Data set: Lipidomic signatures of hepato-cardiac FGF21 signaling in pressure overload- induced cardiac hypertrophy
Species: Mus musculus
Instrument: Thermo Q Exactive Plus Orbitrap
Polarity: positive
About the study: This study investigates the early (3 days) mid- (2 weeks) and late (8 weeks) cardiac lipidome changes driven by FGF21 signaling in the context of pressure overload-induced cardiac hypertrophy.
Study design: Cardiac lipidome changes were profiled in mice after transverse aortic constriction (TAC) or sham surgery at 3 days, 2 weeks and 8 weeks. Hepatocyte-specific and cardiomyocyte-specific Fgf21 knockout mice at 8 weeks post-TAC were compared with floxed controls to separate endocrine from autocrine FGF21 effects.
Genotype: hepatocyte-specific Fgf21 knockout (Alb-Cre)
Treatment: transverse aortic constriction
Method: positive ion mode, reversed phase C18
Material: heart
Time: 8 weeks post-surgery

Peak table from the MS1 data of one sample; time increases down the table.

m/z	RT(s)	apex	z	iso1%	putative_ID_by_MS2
385.274	561	1.4e6	-	-
802.576	565	4.9e6	1	49	C47H81NO7P+
252.218	565	4.3e6	1	16
552.536	565	2.5e6	-	-
798.542	565	1.8e6	1	45
534.525	567	3.5e6	1	32	Cer 35:1;O2, C35H69NO3 [M+H-H2O]+
235.192	567	2.7e6	-	-
806.571	568	1.9e7	1	49
824.618	574	5.4e6	1	53	C47H87NO8P+
746.607	578	3.4e6	1	48
658.542	580	1.2e6	-	-
778.576	587	6.8e6	1	47
235.192	593	2.4e6	-	-
770.607	593	1.3e6	1	40
794.571	595	2.8e7	1	49
816.553	595	1.4e6	1	46
909.671	595	1.3e6	-	-
770.571	597	6.7e6	1	48	C43H81NO8P+
702.544	597	5.1e6	1	40
800.618	600	5.1e6	1	47	C45H87NO8P+
774.542	604	1.5e6	-	-
752.560	606	2.8e7	1	49
867.660	606	1.5e6	1	56
838.633	608	5.2e6	1	57
778.575	612	1.5e7	1	48
862.633	612	6.5e6	1	49	PC 42:6, C50H88NO8P [M+H]+
782.570	612	4.0e6	1	45
759.639	614	6.2e7	1	48	SM 38:1;O2, C43H87N2O6P [M+H]+
785.654	614	2.0e6	1	55	SM 40:2;O2, C45H89N2O6P [M+H]+
781.620	616	1.7e6	1	44
772.623	621	1.3e6	1	49
762.602	625	1.9e7	1	46	PC 34:0, C42H84NO8P [M+H]+
728.560	636	1.6e7	1	44
811.670	636	1.2e7	1	53
754.576	636	1.4e6	1	44
788.617	642	1.5e8	1	48	PC 36:1, C44H86NO8P [M+H]+
785.655	642	1.6e7	1	49	SM 40:2;O2, C45H89N2O6P [M+H]+
184.074	642	4.2e6	-	-
810.600	642	2.5e6	1	49
780.592	642	1.5e6	1	50
790.576	644	1.8e6	1	51	C46H81NO7P+
796.586	648	2.9e6	1	54
820.586	653	2.7e6	1	47	PE 42:6, C47H82NO8P [M+H]+
235.192	659	2.4e6	-	-
838.633	661	1.2e6	1	53
720.555	664	2.1e6	1	44	PE 34:0, C39H78NO8P [M+H]+
814.633	668	5.8e6	1	55	PC 38:2, C46H88NO8P [M+H]+
235.192	668	2.6e6	-	-
264.218	670	2.0e6	-	-
778.576	674	1.4e6	-	-
235.192	681	2.5e6	-	-
746.570	687	7.9e6	1	43
177.124	687	1.6e6	-	-
799.670	702	1.3e6	1	60
773.654	709	1.1e7	1	49	SM 39:1;O2, C44H89N2O6P [M+H]+
772.586	711	1.3e6	1	44
235.192	713	2.6e6	-	-
221.176	713	2.3e6	-	-	C12H21N4+
780.591	735	1.3e6	1	48
804.591	737	1.6e7	1	53	C47H83NO7P+
802.633	737	1.6e6	1	50	PC 37:1, C45H88NO8P [M+H]+
799.670	741	2.7e6	1	49	SM 41:2;O2, C46H91N2O6P [M+H]+
235.192	752	2.6e6	1	15
235.192	765	2.6e6	-	-
264.218	765	2.2e6	-	-
730.575	784	1.6e6	1	52
813.685	787	1.1e8	1	50	SM 42:2;O2, C47H93N2O6P [M+H]+
780.591	787	5.2e6	-	-
184.074	789	8.5e6	-	-
806.607	789	1.7e6	-	-
787.670	791	1.6e8	1	50
701.620	791	2.0e6	1	58
809.652	791	1.7e6	-	-
368.425	793	5.0e6	1	28	C25H54N+
790.633	793	4.3e6	1	52	PC 36:0, C44H88NO8P [M+H]+
235.192	793	2.7e6	-	-
681.651	793	2.0e6	1	46
816.720	793	2.0e6	1	54
816.649	795	1.4e7	1	49	PC 38:1, C46H90NO8P [M+H]+
756.591	795	6.0e6	-	-
221.176	797	2.7e6	-	-	C12H21N4+
800.725	797	1.3e6	-	-
774.602	802	5.4e6	-	-
174.149	804	1.6e6	-	-
698.256	806	2.1e6	1	54
235.192	808	3.2e6	-	-
264.218	808	2.6e6	-	-
827.701	810	1.6e6	-	-
801.686	811	6.4e7	1	49
184.074	811	2.8e6	-	-
823.668	811	1.9e6	-	-
235.192	828	3.5e6	-	-
815.701	830	5.2e7	1	52	SM 42:1;O2, C47H95N2O6P [M+H]+
264.218	830	2.9e6	-	-
221.176	831	2.9e6	-	-
778.555	833	3.7e6	1	56
772.275	837	4.3e6	1	64
235.192	837	3.8e6	-	-
829.717	846	1.8e6	-	-
264.218	848	2.9e6	-	-
846.294	860	3.6e6	1	73
162.113	871	1.3e6	-	-
235.192	875	5.0e6	1	17
795.630	877	2.4e8	1	60
812.655	877	2.3e8	1	58
854.703	877	8.6e7	1	61
264.218	877	5.0e6	-	-
221.176	877	4.9e6	-	-
647.504	882	6.8e6	1	46
599.505	891	5.6e7	1	42
1449.981	891	1.1e7	1	82
1467.008	891	1.1e7	1	92
235.192	893	4.0e6	-	-
235.192	904	4.5e6	-	-
601.520	904	3.9e6	-	-
944.771	909	3.5e7	-	-	TG 58:10, C61H98O6 [M+NH4]+
880.719	911	1.3e7	-	-
970.787	913	4.8e6	1	72
1012.835	913	1.3e6	-	-
946.783	916	9.3e6	1	71
996.802	918	2.1e6	-	-
214.155	924	3.7e6	-	-
920.772	925	3.2e7	-	-
946.787	925	2.4e7	1	70
962.819	925	8.8e6	1	64
1018.845	925	8.2e6	1	76
1044.861	925	7.3e6	1	71
988.835	925	7.1e6	1	67
235.192	925	4.6e6	-	-
200.140	925	2.0e6	-	-
816.720	925	1.6e6	-	-
972.803	927	3.3e6	1	55	TG 60:10, C63H102O6 [M+NH4]+
948.799	933	7.4e6	1	73
964.833	933	4.2e6	-	-
1046.874	933	3.2e6	-	-
922.787	934	1.1e7	-	-	TG 56:7, C59H100O6 [M+NH4]+
1020.860	934	4.2e6	-	-
162.113	934	1.5e6	-	-
846.756	938	4.9e6	-	-	TG 50:3, C53H96O6 [M+NH4]+
572.438	938	2.7e6	-	-	C28H62NO10+
528.411	938	2.4e6	-	-
898.787	940	1.0e8	-	-	TG 54:5, C57H100O6 [M+NH4]+
872.772	940	6.5e7	-	-
235.192	940	5.7e6	1	15
264.218	940	4.1e6	-	-
186.124	940	3.8e6	-	-
271.221	940	1.9e6	-	-
923.791	941	1.0e7	1	80
896.772	941	8.5e6	-	-	TG 54:6, C57H98O6 [M+NH4]+
221.176	941	4.3e6	-	-
1022.875	941	2.6e6	1	65
162.112	941	1.4e6	-	-
261.123	941	1.3e6	-	-
949.806	943	4.7e6	-	-
974.819	943	3.1e6	-	-
966.850	943	2.6e6	-	-
748.543	943	2.2e6	-	-
950.814	949	2.2e6	-	-
900.803	956	4.0e7	-	-
874.787	956	3.9e7	-	-
207.161	956	1.2e6	-	-
280.213	970	1.8e6	-	-
162.113	983	1.5e6	-	-
221.176	990	3.7e6	-	-
264.218	995	3.2e6	-	-
162.112	997	1.5e6	-	-
221.176	1007	3.8e6	-	-
235.192	1034	4.5e6	-	-
221.176	1036	3.8e6	-	-
177.124	1039	2.9e6	-	-
280.213	1045	1.5e6	-	-
162.113	1068	1.6e6	-	-
163.131	1071	1.4e6	-	-
264.218	1073	3.2e6	-	-
271.202	1086	1.3e6	-	-
221.176	1087	4.4e6	-	-
264.218	1087	3.1e6	-	-
221.176	1098	4.4e6	-	-
198.185	1100	1.5e6	-	-
215.184	1102	1.6e6	-	-
272.222	1109	2.9e6	-	-
162.113	1111	1.5e6	-	-
244.191	1112	6.1e6	-	-
174.113	1112	4.8e6	-	-
257.186	1112	3.5e6	-	-
660.490	1112	2.8e6	1	37
704.516	1112	2.4e6	-	-
241.155	1112	1.5e6	-	-
836.595	1112	1.4e6	-	-
557.399	1114	2.2e6	1	35
792.569	1114	1.7e6	1	45
259.210	1114	1.4e6	-	-
571.415	1114	1.3e6	-	-
266.139	1114	1.3e6	-	-
184.153	1116	4.0e6	-	-
296.233	1116	1.6e6	-	-
306.265	1118	1.4e7	-	-
162.128	1118	1.1e7	-	-	C11H16N+
234.185	1118	4.8e6	-	-
225.179	1118	3.4e6	-	-
